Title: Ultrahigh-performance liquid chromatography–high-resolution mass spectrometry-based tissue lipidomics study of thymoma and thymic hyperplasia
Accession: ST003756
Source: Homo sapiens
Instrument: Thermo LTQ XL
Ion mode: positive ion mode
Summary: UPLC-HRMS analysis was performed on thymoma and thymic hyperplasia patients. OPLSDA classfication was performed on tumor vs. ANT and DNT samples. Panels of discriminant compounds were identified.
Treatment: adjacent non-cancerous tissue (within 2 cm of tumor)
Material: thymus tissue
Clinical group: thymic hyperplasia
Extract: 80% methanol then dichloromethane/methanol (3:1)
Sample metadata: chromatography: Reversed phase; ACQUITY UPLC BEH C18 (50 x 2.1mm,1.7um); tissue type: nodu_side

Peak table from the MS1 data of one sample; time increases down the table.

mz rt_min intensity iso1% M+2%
637.659 15.17 3.7e4 39 9
935.807 15.17 1.8e4 24 -
961.822 15.17 1.3e4 - -
558.558 15.17 3.7e3 - -
650.643 15.18 4.3e4 39 8
789.677 15.18 1.2e4 31 -
907.182 15.18 6.2e3 - -
852.644 15.18 5.2e3 - -
802.630 15.20 3.9e4 38 10
103.812 15.20 2.5e4 - -
103.923 15.20 1.8e4 - -
907.305 15.20 1.5e4 59 45
104.034 15.20 1.4e4 - -
908.303 15.20 1.3e4 - -
957.266 15.20 1.2e4 96 70
948.282 15.20 8.4e3 90 52
947.281 15.20 7.4e3 - -
962.317 15.20 7.3e3 95 72
907.168 15.20 5.5e3 - -
226.568 15.20 5.4e3 - -
226.818 15.20 3.8e3 - -
938.776 15.22 1.8e4 95 -
806.684 15.22 8.3e3 41 -
909.213 15.22 5.7e3 - -
950.798 15.22 5.4e3 37 -
701.569 15.22 4.3e3 - -
429.170 15.22 4.3e3 - -
676.657 15.22 4.2e3 - -
812.696 15.23 6.3e4 55 29
822.715 15.23 1.1e4 79 -
665.689 15.23 8.4e3 49 -
796.700 15.23 5.7e3 64 -
848.731 15.23 4.8e3 - -
307.054 15.23 4.4e3 - -
178.037 15.23 3.9e3 - -
666.601 15.23 3.8e3 - -
620.631 15.25 2.4e4 39 -
117.138 15.25 1.3e4 - -
786.658 15.25 1.3e4 - -
939.780 15.25 1.1e4 - -
761.645 15.25 1.1e4 - -
966.808 15.25 6.3e3 - -
599.578 15.27 6.8e3 - -
866.768 15.27 6.5e3 - -
746.627 15.28 6.1e3 51 -
874.747 15.28 4.1e3 - -
874.650 15.30 2.1e4 49 14
832.700 15.30 1.5e4 47 -
804.667 15.30 7.1e3 66 -
670.595 15.30 4.5e3 - -
751.661 15.30 4.5e3 - -
906.725 15.30 4.4e3 71 -
964.794 15.30 4.2e3 63 -
862.747 15.32 4.0e4 52 -
940.793 15.32 4.0e4 - -
836.731 15.32 1.4e4 - -
722.626 15.32 5.9e3 - -
531.349 15.32 4.4e3 - -
1003.836 15.32 3.7e3 - -
889.766 15.34 5.3e4 - -
813.681 15.34 1.1e4 - -
134.986 15.34 9.8e3 - -
902.778 15.34 4.1e3 - -
724.643 15.35 2.1e4 40 -
856.712 15.35 1.8e4 48 50
860.731 15.35 1.4e4 - -
904.756 15.35 1.2e4 61 -
840.705 15.35 8.4e3 - -
812.673 15.35 5.9e3 - -
718.595 15.35 5.1e3 - -
754.652 15.35 4.0e3 - -
879.744 15.35 3.7e3 - -
636.627 15.37 4.4e4 38 -
596.596 15.37 2.7e4 - -
886.746 15.37 2.6e4 57 -
936.820 15.37 2.6e4 54 21
958.803 15.37 2.1e4 53 -
933.791 15.37 2.0e4 - -
696.611 15.37 1.4e4 45 -
880.712 15.37 1.4e4 58 17
930.772 15.37 1.2e4 - -
681.685 15.37 7.6e3 52 -
668.652 15.37 5.0e3 44 -
967.813 15.37 4.2e3 - -
934.804 15.39 3.5e4 - -
908.789 15.39 2.1e4 57 -
962.835 15.39 1.5e4 77 32
750.657 15.39 1.0e4 - -
662.641 15.39 7.5e3 43 -
198.691 15.39 5.3e3 - -
808.787 15.39 4.7e3 - -
919.733 15.39 4.0e3 - -
624.627 15.41 2.1e4 - -
100.111 15.41 1.3e4 - -
101.868 15.41 9.0e3 - -
647.556 15.41 7.4e3 49 -
732.828 15.41 5.3e3 41 -
774.657 15.41 5.2e3 - -
893.716 15.41 4.8e3 55 -
838.690 15.41 4.3e3 73 -
